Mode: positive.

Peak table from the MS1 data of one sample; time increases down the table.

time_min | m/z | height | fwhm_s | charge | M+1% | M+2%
1.55 | 202.952 | 8.1e0 | 4 | - | - | -
1.56 | 113.963 | 3.1e1 | 11 | - | - | -
1.56 | 145.921 | 4.8e0 | 4 | - | - | -
1.56 | 231.972 | 4.1e0 | 6 | - | - | -
1.58 | 170.079 | 2.6e1 | 5 | - | - | -
1.58 | 111.969 | 4.4e0 | 4 | - | - | -
1.58 | 164.076 | 3.0e0 | 4 | - | - | -
1.59 | 128.952 | 2.9e1 | 10 | - | - | -
1.59 | 291.953 | 9.1e0 | 3 | - | - | -
1.61 | 117.937 | 9.1e0 | 9 | - | - | -
1.62 | 228.969 | 4.1e1 | 2 | - | - | -
1.62 | 152.064 | 9.1e0 | 4 | - | - | -
1.62 | 189.044 | 5.1e0 | 5 | - | - | -
1.62 | 229.969 | 1.7e1 | 3 | - | - | -
1.62 | 142.964 | 9.1e0 | 4 | - | - | -
1.62 | 139.959 | 6.7e0 | 4 | - | - | -
1.63 | 157.996 | 8.1e0 | 3 | - | - | -
1.63 | 148.057 | 7.1e0 | 6 | - | - | -
1.65 | 182.082 | 2.4e1 | 2 | - | - | -
1.65 | 275.994 | 2.0e1 | 4 | - | - | -
1.65 | 337.088 | 9.1e0 | 3 | - | - | -
1.66 | 118.943 | 5.1e0 | 5 | - | - | -
1.67 | 524.188 | 1.2e1 | 6 | - | - | -
1.67 | 349.966 | 7.1e0 | 5 | - | - | -
1.67 | 397.036 | 7.1e0 | 6 | - | - | -
1.67 | 111.003 | 3.0e0 | 5 | - | - | -
1.69 | 308.993 | 5.1e0 | 5 | - | - | -
1.70 | 129.023 | 6.7e0 | 4 | - | - | -
1.71 | 202.951 | 9.1e0 | 6 | - | - | -
1.71 | 223.071 | 4.1e0 | 5 | - | - | -
1.72 | 182.078 | 2.2e1 | 5 | - | - | -
1.72 | 163.093 | 6.1e0 | 4 | - | - | -
1.73 | 163.101 | 5.1e0 | 5 | - | - | -
1.73 | 101.022 | 7.1e0 | 6 | - | - | -
1.73 | 102.053 | 3.0e0 | 3 | - | - | -
1.74 | 514.136 | 2.4e1 | 3 | - | - | -
1.74 | 114.974 | 1.4e1 | 9 | - | - | -
1.74 | 143.038 | 8.3e0 | 7 | - | - | -
1.74 | 645.155 | 4.1e0 | 7 | - | - | -
1.75 | 148.056 | 9.1e0 | 4 | - | - | -
1.76 | 190.068 | 1.0e1 | 4 | - | - | -
1.78 | 364.073 | 3.0e0 | 5 | - | - | -
1.81 | 143.956 | 2.2e1 | 5 | - | - | -
1.81 | 538.131 | 1.9e1 | 3 | - | - | -
1.81 | 279.063 | 3.0e0 | 7 | - | - | -
1.82 | 186.956 | 2.9e1 | 4 | - | - | -
1.83 | 515.113 | 6.1e0 | 4 | - | - | -
1.85 | 205.033 | 3.9e1 | 3 | - | - | -
1.85 | 145.015 | 2.0e1 | 4 | - | - | -
1.87 | 119.051 | 3.8e1 | 3 | - | - | -
1.87 | 114.073 | 7.1e0 | 4 | - | - | -
1.88 | 298.570 | 4.2e1 | 4 | - | - | -
1.89 | 538.119 | 3.8e1 | 4 | - | - | -
1.89 | 152.056 | 3.4e1 | 4 | - | - | -
1.89 | 189.955 | 3.3e1 | 4 | - | - | -
1.89 | 361.004 | 1.8e1 | 6 | - | - | -
1.89 | 261.012 | 1.3e1 | 4 | - | - | -
1.89 | 269.158 | 3.2e1 | 2 | - | - | -
1.89 | 229.153 | 3.2e1 | 3 | 1 | 26 | -
1.89 | 159.028 | 1.4e1 | 5 | - | - | -
1.89 | 111.022 | 6.1e0 | 6 | - | - | -
1.90 | 219.050 | 2.1e1 | 5 | - | - | -
1.90 | 115.964 | 6.7e0 | 7 | - | - | -
1.90 | 276.555 | 4.1e0 | 3 | - | - | -
1.91 | 246.144 | 6.1e0 | 3 | - | - | -
1.91 | 143.117 | 5.1e0 | 5 | - | - | -
1.92 | 205.038 | 2.6e1 | 4 | - | - | -
1.92 | 104.103 | 6.1e0 | 5 | - | - | -
1.92 | 131.037 | 3.0e0 | 4 | - | - | -
1.93 | 186.957 | 2.0e1 | 6 | - | - | -
1.93 | 202.961 | 1.1e1 | 3 | - | - | -
1.94 | 169.015 | 3.5e1 | 3 | - | - | -
1.95 | 179.069 | 4.1e0 | 5 | - | - | -
1.96 | 101.959 | 3.0e0 | 3 | - | - | -
1.97 | 171.151 | 4.1e0 | 4 | - | - | -
1.97 | 189.062 | 3.0e0 | 4 | - | - | -
1.98 | 270.418 | 4.1e0 | 5 | - | - | -
1.99 | 128.952 | 3.6e1 | 13 | - | - | -
1.99 | 143.963 | 1.3e1 | 6 | - | - | -
1.99 | 115.960 | 7.1e0 | 7 | - | - | -
1.99 | 360.994 | 3.0e0 | 4 | - | - | -
2.00 | 130.967 | 3.6e1 | 6 | - | - | -
2.00 | 102.016 | 9.1e0 | 3 | - | - | -
2.00 | 117.934 | 6.1e0 | 4 | - | - | -
2.01 | 375.211 | 8.6e0 | 4 | - | - | -
2.01 | 365.098 | 5.1e0 | 4 | - | - | -
2.02 | 156.976 | 6.9e0 | 3 | - | - | -
2.02 | 154.962 | 5.1e0 | 9 | - | - | -
2.03 | 308.093 | 1.1e1 | 3 | - | - | -
2.03 | 158.003 | 9.1e0 | 7 | - | - | -
2.03 | 337.099 | 3.0e0 | 4 | - | - | -
2.04 | 114.079 | 5.6e0 | 5 | - | - | -
2.04 | 101.027 | 3.0e0 | 5 | - | - | -
2.05 | 323.080 | 6.1e0 | 4 | - | - | -
2.06 | 130.971 | 4.2e1 | 2 | - | - | -
2.06 | 116.071 | 2.1e1 | 6 | - | - | -
2.06 | 137.045 | 8.1e0 | 4 | - | - | -
2.07 | 276.002 | 9.1e0 | 5 | - | - | -
2.11 | 182.983 | 1.0e1 | 5 | - | - | -
2.11 | 110.017 | 5.1e0 | 5 | - | - | -
2.12 | 115.967 | 9.1e0 | 4 | - | - | -
2.13 | 241.159 | 1.7e1 | 5 | - | - | -
2.13 | 202.953 | 9.8e0 | 3 | - | - | -
2.14 | 114.073 | 5.1e0 | 4 | - | - | -
2.15 | 111.019 | 1.6e1 | 9 | - | - | -
2.16 | 203.138 | 2.0e1 | 4 | - | - | -
2.16 | 142.966 | 8.1e0 | 6 | - | - | -
2.16 | 139.028 | 5.1e0 | 8 | - | - | -
2.17 | 100.505 | 7.9e0 | 5 | - | - | -
2.17 | 143.029 | 4.1e0 | 5 | - | - | -
2.18 | 158.006 | 1.6e1 | 5 | - | - | -
2.18 | 112.019 | 8.1e0 | 3 | - | - | -
2.18 | 127.040 | 6.1e0 | 5 | - | - | -
2.19 | 132.104 | 9.1e0 | 8 | - | - | -
2.20 | 186.954 | 3.2e1 | 10 | - | - | -
2.20 | 102.095 | 5.1e0 | 5 | - | - | -
2.22 | 159.965 | 1.2e1 | 4 | - | - | -
2.22 | 115.962 | 1.0e1 | 6 | - | - | -
2.22 | 153.950 | 4.1e0 | 4 | - | - | -
2.22 | 130.012 | 4.1e0 | 4 | - | - | -
2.23 | 130.050 | 6.9e0 | 7 | - | - | -
2.23 | 136.062 | 3.0e0 | 3 | - | - | -
2.25 | 149.030 | 3.0e0 | 4 | - | - | -
2.27 | 335.133 | 3.1e1 | 3 | - | - | -
2.27 | 100.505 | 5.9e0 | 2 | - | - | -
2.28 | 186.957 | 3.6e1 | 5 | - | - | -
2.30 | 136.054 | 4.1e0 | 4 | - | - | -
2.31 | 115.973 | 9.1e0 | 5 | - | - | -
2.33 | 111.020 | 1.5e1 | 11 | - | - | -
2.33 | 120.080 | 7.7e0 | 11 | - | - | -
2.33 | 140.044 | 5.1e0 | 3 | - | - | -
2.33 | 143.042 | 7.1e0 | 3 | - | - | -
2.33 | 159.967 | 6.4e0 | 5 | - | - | -
2.34 | 114.968 | 1.7e1 | 3 | - | - | -
2.37 | 100.510 | 1.0e1 | 8 | - | - | -
2.38 | 126.967 | 3.4e0 | 5 | - | - | -
2.39 | 166.084 | 7.1e0 | 5 | - | - | -
2.39 | 271.085 | 5.1e0 | 4 | - | - | -
2.42 | 128.033 | 3.0e0 | 5 | - | - | -
2.43 | 145.932 | 1.8e1 | 8 | - | - | -
2.44 | 112.015 | 1.2e1 | 5 | - | - | -
2.44 | 143.067 | 1.0e1 | 3 | - | - | -
2.44 | 121.088 | 8.1e0 | 5 | - | - | -
2.45 | 178.989 | 3.0e0 | 4 | - | - | -
2.46 | 171.059 | 5.1e0 | 3 | - | - | -
2.48 | 158.003 | 1.5e1 | 5 | - | - | -
2.48 | 145.935 | 1.4e1 | 7 | - | - | -
2.49 | 100.506 | 7.1e0 | 4 | - | - | -
2.52 | 114.967 | 1.0e1 | 3 | - | - | -
2.52 | 115.973 | 8.1e0 | 4 | - | - | -
2.55 | 116.972 | 3.0e0 | 5 | - | - | -
2.55 | 350.134 | 4.1e0 | 3 | - | - | -
2.56 | 148.074 | 3.0e0 | 4 | - | - | -
2.57 | 193.933 | 4.1e0 | 5 | - | - | -
2.57 | 432.241 | 4.1e0 | 3 | - | - | -
2.57 | 197.912 | 3.0e0 | 3 | - | - | -
2.58 | 117.934 | 1.2e1 | 6 | - | - | -
2.59 | 219.128 | 4.7e0 | 4 | - | - | -
2.60 | 112.964 | 1.1e1 | 7 | - | - | -
2.60 | 187.946 | 8.0e0 | 4 | - | - | -
2.60 | 202.953 | 6.1e0 | 5 | - | - | -
2.60 | 434.164 | 2.7e1 | 6 | - | - | -
2.60 | 130.007 | 5.1e0 | 4 | - | - | -
2.61 | 368.101 | 4.0e1 | 3 | - | - | -
2.61 | 110.018 | 9.1e0 | 8 | - | - | -
2.62 | 154.963 | 4.1e0 | 4 | - | - | -
2.63 | 117.938 | 1.1e1 | 3 | - | - | -
2.63 | 114.074 | 6.1e0 | 5 | - | - | -
2.64 | 422.161 | 2.1e1 | 3 | - | - | -
2.65 | 137.023 | 2.6e1 | 4 | - | - | -
2.65 | 158.008 | 1.3e1 | 5 | - | - | -
2.66 | 203.138 | 3.4e1 | 3 | - | - | -
2.66 | 155.031 | 3.1e1 | 3 | - | - | -
2.66 | 252.077 | 7.1e0 | 3 | - | - | -
2.68 | 165.054 | 3.0e1 | 4 | - | - | -
2.68 | 158.003 | 2.0e1 | 8 | - | - | -
2.69 | 145.928 | 1.5e1 | 14 | - | - | -
2.69 | 114.974 | 1.4e1 | 6 | - | - | -
2.69 | 100.508 | 8.1e0 | 6 | - | - | -
2.71 | 115.968 | 1.1e1 | 6 | - | - | -
2.72 | 128.953 | 4.2e1 | 12 | - | - | -
2.72 | 143.959 | 1.2e1 | 4 | - | - | -
2.72 | 307.072 | 6.1e0 | 5 | - | - | -
2.72 | 116.069 | 4.1e0 | 4 | - | - | -
2.74 | 141.958 | 3.8e1 | 4 | - | - | -
2.75 | 186.958 | 3.6e1 | 6 | - | - | -
2.75 | 111.983 | 9.1e0 | 8 | - | - | -
2.75 | 111.525 | 5.1e0 | 5 | - | - | -
2.77 | 186.963 | 3.1e1 | 4 | - | - | -
2.77 | 124.951 | 3.7e0 | 5 | - | - | -
2.78 | 422.148 | 1.5e1 | 3 | - | - | -
2.78 | 516.235 | 9.1e0 | 4 | - | - | -
2.79 | 274.175 | 1.0e1 | 3 | - | - | -
2.79 | 169.978 | 8.1e0 | 3 | - | - | -
2.81 | 114.976 | 1.4e1 | 5 | - | - | -
2.81 | 112.016 | 1.1e1 | 6 | - | - | -
2.81 | 130.009 | 7.1e0 | 5 | - | - | -
2.82 | 125.983 | 4.1e0 | 3 | - | - | -
2.82 | 171.991 | 5.1e0 | 3 | - | - | -
2.83 | 126.961 | 4.1e0 | 4 | - | - | -
2.85 | 233.150 | 3.9e1 | 3 | - | - | -
2.86 | 159.031 | 3.2e1 | 3 | - | - | -
2.86 | 254.088 | 2.2e1 | 3 | - | - | -
2.86 | 111.986 | 1.4e1 | 10 | - | - | -
2.86 | 117.933 | 8.1e0 | 3 | - | - | -
2.88 | 189.122 | 1.8e1 | 5 | - | - | -
2.88 | 143.962 | 1.1e1 | 6 | - | - | -
2.88 | 171.155 | 6.1e0 | 4 | - | - | -
2.88 | 414.021 | 2.0e0 | 4 | - | - | -
2.88 | 154.994 | 1.0e1 | 4 | - | - | -
2.88 | 129.961 | 4.1e0 | 3 | - | - | -
2.89 | 186.956 | 3.2e1 | 9 | - | - | -
2.89 | 100.510 | 1.0e1 | 10 | - | - | -
2.89 | 112.014 | 1.0e1 | 4 | - | - | -
2.90 | 112.954 | 1.0e1 | 4 | - | - | -
2.90 | 110.014 | 1.0e1 | 3 | - | - | -
2.91 | 235.144 | 2.3e1 | 3 | - | - | -
2.93 | 314.184 | 2.0e1 | 4 | - | - | -
2.93 | 328.194 | 1.8e1 | 3 | - | - | -
2.93 | 156.963 | 5.9e0 | 5 | - | - | -
2.93 | 135.102 | 2.3e1 | 3 | - | - | -
2.93 | 159.963 | 1.0e1 | 15 | - | - | -
2.94 | 114.072 | 3.0e0 | 4 | - | - | -
2.95 | 213.155 | 7.1e0 | 4 | - | - | -
2.95 | 147.075 | 3.0e0 | 3 | - | - | -
2.96 | 149.961 | 5.1e0 | 3 | - | - | -
2.97 | 187.962 | 3.0e0 | 4 | - | - | -
2.98 | 110.020 | 1.0e1 | 7 | - | - | -
2.98 | 102.012 | 8.1e0 | 3 | - | - | -
2.98 | 116.069 | 4.1e0 | 5 | - | - | -
2.99 | 158.003 | 2.0e1 | 19 | - | - | -
2.99 | 111.516 | 4.1e0 | 7 | - | - | -
3.00 | 156.972 | 8.1e0 | 3 | - | - | -
3.00 | 171.989 | 6.3e0 | 4 | - | - | -
3.01 | 111.021 | 2.3e1 | 6 | - | - | -
3.02 | 147.972 | 3.0e0 | 5 | - | - | -
3.03 | 239.153 | 2.2e1 | 4 | - | - | -
3.03 | 115.966 | 1.2e1 | 13 | - | - | -
3.03 | 450.157 | 1.2e1 | 2 | - | - | -
3.04 | 135.942 | 4.0e0 | 7 | - | - | -
3.04 | 157.083 | 3.0e0 | 4 | - | - | -
3.05 | 186.960 | 3.3e1 | 12 | - | - | -
3.05 | 100.512 | 9.1e0 | 5 | - | - | -
3.06 | 757.185 | 1.5e1 | 4 | - | - | -
3.06 | 126.976 | 2.8e0 | 4 | - | - | -
3.07 | 462.230 | 2.0e0 | 4 | - | - | -
3.08 | 159.974 | 9.1e0 | 3 | - | - | -
3.08 | 116.067 | 5.1e0 | 8 | - | - | -
3.09 | 254.086 | 1.4e1 | 4 | - | - | -
3.10 | 127.045 | 3.0e0 | 4 | - | - | -
3.11 | 158.000 | 2.1e1 | 3 | - | - | -
3.13 | 111.985 | 1.4e1 | 4 | - | - | -
3.15 | 112.017 | 1.0e1 | 8 | - | - | -
3.15 | 100.507 | 8.1e0 | 10 | - | - | -
3.15 | 169.972 | 6.4e0 | 6 | - | - | -
3.16 | 115.962 | 1.4e1 | 4 | - | - | -
3.16 | 459.225 | 6.9e0 | 3 | - | - | -
3.16 | 114.066 | 5.1e0 | 6 | - | - | -
3.17 | 149.949 | 8.1e0 | 5 | - | - | -
3.17 | 114.962 | 5.2e0 | 3 | - | - | -
3.18 | 176.973 | 3.0e0 | 5 | - | - | -
3.18 | 102.506 | 2.0e0 | 4 | - | - | -
3.19 | 241.890 | 5.1e0 | 4 | - | - | -
3.19 | 147.049 | 4.1e0 | 5 | - | - | -
3.19 | 351.157 | 3.0e0 | 3 | - | - | -
3.20 | 363.174 | 4.1e0 | 4 | - | - | -
3.20 | 146.060 | 1.8e1 | 3 | - | - | -
3.20 | 110.018 | 1.0e1 | 8 | - | - | -
3.20 | 166.089 | 4.1e0 | 5 | - | - | -
3.21 | 141.960 | 4.2e1 | 29 | - | - | -
3.21 | 117.933 | 8.1e0 | 5 | - | - | -
3.22 | 130.008 | 8.4e0 | 4 | - | - | -
3.24 | 391.277 | 6.4e0 | 3 | - | - | -
3.24 | 112.955 | 6.1e0 | 5 | - | - | -
3.24 | 127.042 | 4.1e0 | 2 | - | - | -
3.25 | 438.169 | 5.1e0 | 5 | - | - | -
3.25 | 102.127 | 3.0e0 | 6 | - | - | -
3.25 | 389.229 | 3.0e0 | 4 | - | - | -
3.26 | 462.180 | 2.0e0 | 4 | - | - | -
3.26 | 131.974 | 6.1e0 | 4 | - | - | -
3.28 | 195.911 | 4.1e0 | 3 | - | - | -
3.31 | 114.976 | 1.3e1 | 6 | - | - | -
3.31 | 115.967 | 1.2e1 | 4 | - | - | -
3.31 | 223.109 | 3.0e0 | 6 | - | - | -
3.31 | 151.952 | 3.0e0 | 6 | - | - | -
3.31 | 205.090 | 8.1e0 | 7 | - | - | -
3.33 | 283.175 | 1.7e1 | 2 | - | - | -
3.33 | 117.935 | 1.2e1 | 6 | - | - | -
3.33 | 187.052 | 3.0e0 | 4 | - | - | -
3.34 | 157.999 | 1.9e1 | 7 | - | - | -
3.34 | 156.964 | 8.1e0 | 4 | - | - | -
3.34 | 140.949 | 3.0e0 | 3 | - | - | -
3.35 | 193.938 | 3.0e0 | 5 | - | - | -
3.36 | 112.018 | 1.1e1 | 9 | - | - | -
3.37 | 141.957 | 3.7e1 | 3 | - | - | -
3.37 | 111.984 | 1.2e1 | 8 | - | - | -
3.37 | 392.031 | 8.0e0 | 3 | - | - | -
3.37 | 149.955 | 5.1e0 | 4 | - | - | -
3.37 | 163.098 | 6.1e0 | 4 | - | - | -
3.38 | 114.094 | 1.4e1 | 3 | - | - | -
3.38 | 202.955 | 5.1e0 | 6 | - | - | -
3.38 | 137.987 | 3.0e0 | 5 | - | - | -
3.39 | 186.958 | 3.5e1 | 6 | - | - | -
3.40 | 182.963 | 9.1e0 | 6 | - | - | -
3.41 | 158.003 | 1.9e1 | 4 | - | - | -
3.42 | 295.168 | 1.2e1 | 3 | - | - | -
3.42 | 154.964 | 4.1e0 | 6 | - | - | -
3.42 | 154.995 | 8.1e0 | 3 | - | - | -
3.44 | 110.018 | 1.2e1 | 8 | - | - | -
3.45 | 143.955 | 7.7e0 | 3 | - | - | -
3.46 | 111.980 | 9.4e0 | 2 | - | - | -
3.46 | 130.015 | 5.1e0 | 5 | - | - | -
3.47 | 186.955 | 3.7e1 | 5 | - | - | -
3.48 | 102.009 | 8.1e0 | 2 | - | - | -
3.48 | 111.020 | 3.6e1 | 24 | - | - | -
3.48 | 653.150 | 3.0e0 | 2 | - | - | -
3.52 | 112.959 | 9.0e0 | 6 | - | - | -
3.53 | 143.046 | 3.0e0 | 5 | - | - | -
3.53 | 114.970 | 1.7e1 | 5 | - | - | -
3.53 | 171.151 | 7.1e0 | 5 | - | - | -
3.54 | 743.208 | 2.2e1 | 4 | - | - | -
3.54 | 159.969 | 1.2e1 | 6 | - | - | -
3.55 | 518.262 | 3.0e0 | 5 | - | - | -
3.56 | 145.936 | 1.3e1 | 4 | - | - | -
3.57 | 159.963 | 9.1e0 | 3 | - | - | -
3.58 | 158.007 | 2.0e1 | 7 | - | - | -
3.59 | 634.071 | 2.4e1 | 5 | - | - | -
3.59 | 295.126 | 1.2e1 | 4 | - | - | -
3.59 | 171.993 | 1.1e1 | 7 | - | - | -
3.59 | 597.144 | 2.6e1 | 4 | - | - | -
3.59 | 339.050 | 1.4e1 | 5 | - | - | -
3.59 | 112.018 | 1.2e1 | 5 | - | - | -
3.59 | 682.076 | 1.1e1 | 5 | - | - | -
3.60 | 680.069 | 3.4e1 | 3 | - | - | -
3.60 | 169.980 | 9.1e0 | 7 | - | - | -
3.61 | 694.108 | 8.1e0 | 5 | - | - | -
3.61 | 344.234 | 7.0e0 | 3 | - | - | -
3.61 | 706.017 | 5.1e0 | 4 | - | - | -
3.62 | 141.960 | 3.8e1 | 3 | - | - | -
3.62 | 100.510 | 7.1e0 | 7 | - | - | -
3.62 | 691.071 | 5.1e0 | 5 | - | - | -
3.63 | 182.967 | 8.1e0 | 4 | - | - | -
3.63 | 629.139 | 3.0e0 | 3 | - | - | -
3.66 | 467.118 | 3.1e1 | 5 | - | - | -
3.66 | 100.505 | 8.1e0 | 4 | - | - | -
3.67 | 449.116 | 3.1e1 | 4 | - | - | -
3.67 | 141.963 | 2.8e1 | 3 | - | - | -
3.67 | 102.035 | 3.5e0 | 5 | - | - | -
3.69 | 191.144 | 2.3e1 | 3 | - | - | -
3.70 | 401.151 | 4.2e1 | 3 | - | - | -
3.70 | 577.072 | 3.0e0 | 5 | - | - | -
3.70 | 655.177 | 2.2e1 | 2 | - | - | -
3.70 | 114.971 | 1.4e1 | 4 | - | - | -
3.70 | 263.148 | 1.3e1 | 5 | - | - | -
3.71 | 437.185 | 3.0e1 | 4 | - | - | -
3.71 | 130.007 | 7.1e0 | 3 | - | - | -
3.71 | 438.214 | 6.7e0 | 3 | - | - | -
3.71 | 556.253 | 3.0e0 | 5 | - | - | -
3.73 | 115.964 | 1.1e1 | 11 | - | - | -
3.73 | 156.965 | 6.1e0 | 7 | - | - | -
3.74 | 111.018 | 2.8e1 | 11 | - | - | -
3.74 | 158.004 | 1.9e1 | 9 | - | - | -
3.74 | 142.957 | 3.0e0 | 4 | - | - | -
3.75 | 727.206 | 2.6e1 | 3 | - | - | -
3.75 | 111.983 | 1.2e1 | 3 | - | - | -
3.75 | 149.029 | 8.1e0 | 5 | - | - | -
3.76 | 117.939 | 1.2e1 | 5 | - | - | -
3.77 | 141.959 | 3.7e1 | 14 | - | - | -
3.78 | 743.196 | 3.2e1 | 4 | - | - | -
3.78 | 114.966 | 7.1e0 | 3 | - | - | -
3.79 | 186.960 | 3.4e1 | 7 | - | - | -
3.79 | 666.082 | 1.3e1 | 3 | - | - | -
3.79 | 433.112 | 8.1e0 | 5 | - | - | -
3.79 | 102.008 | 7.1e0 | 4 | - | - | -
3.79 | 288.018 | 5.1e0 | 5 | - | - | -
3.80 | 609.104 | 2.9e1 | 5 | - | - | -
3.80 | 675.097 | 2.0e1 | 4 | - | - | -
3.80 | 652.072 | 7.3e0 | 4 | - | - | -
3.81 | 724.050 | 2.0e1 | 2 | - | - | -
3.81 | 461.109 | 1.1e1 | 4 | - | - | -
3.81 | 195.059 | 1.0e1 | 5 | - | - | -
3.81 | 583.592 | 2.5e1 | 5 | - | - | -
3.83 | 177.056 | 2.4e1 | 3 | - | - | -
3.83 | 159.965 | 1.4e1 | 4 | - | - | -
3.83 | 124.958 | 5.1e0 | 6 | - | - | -
3.85 | 462.111 | 8.1e0 | 5 | - | - | -
3.85 | 156.962 | 7.1e0 | 5 | - | - | -
3.86 | 338.542 | 3.4e1 | 5 | - | - | -
3.86 | 1217.206 | 2.2e1 | 2 | - | - | -
3.86 | 461.099 | 1.1e1 | 4 | - | - | -
3.86 | 344.079 | 3.0e0 | 2 | - | - | -
3.86 | 629.135 | 1.3e1 | 7 | - | - | -
3.86 | 909.639 | 7.1e0 | 2 | - | - | -
3.86 | 909.165 | 5.1e0 | 6 | - | - | -
3.86 | 589.043 | 5.1e0 | 6 | - | - | -
3.87 | 600.603 | 2.0e1 | 2 | - | - | -
3.87 | 130.007 | 1.1e1 | 4 | - | - | -
3.88 | 592.114 | 4.1e1 | 3 | - | - | -
3.89 | 851.164 | 1.6e1 | 4 | - | - | -
3.89 | 112.964 | 8.1e0 | 8 | - | - | -
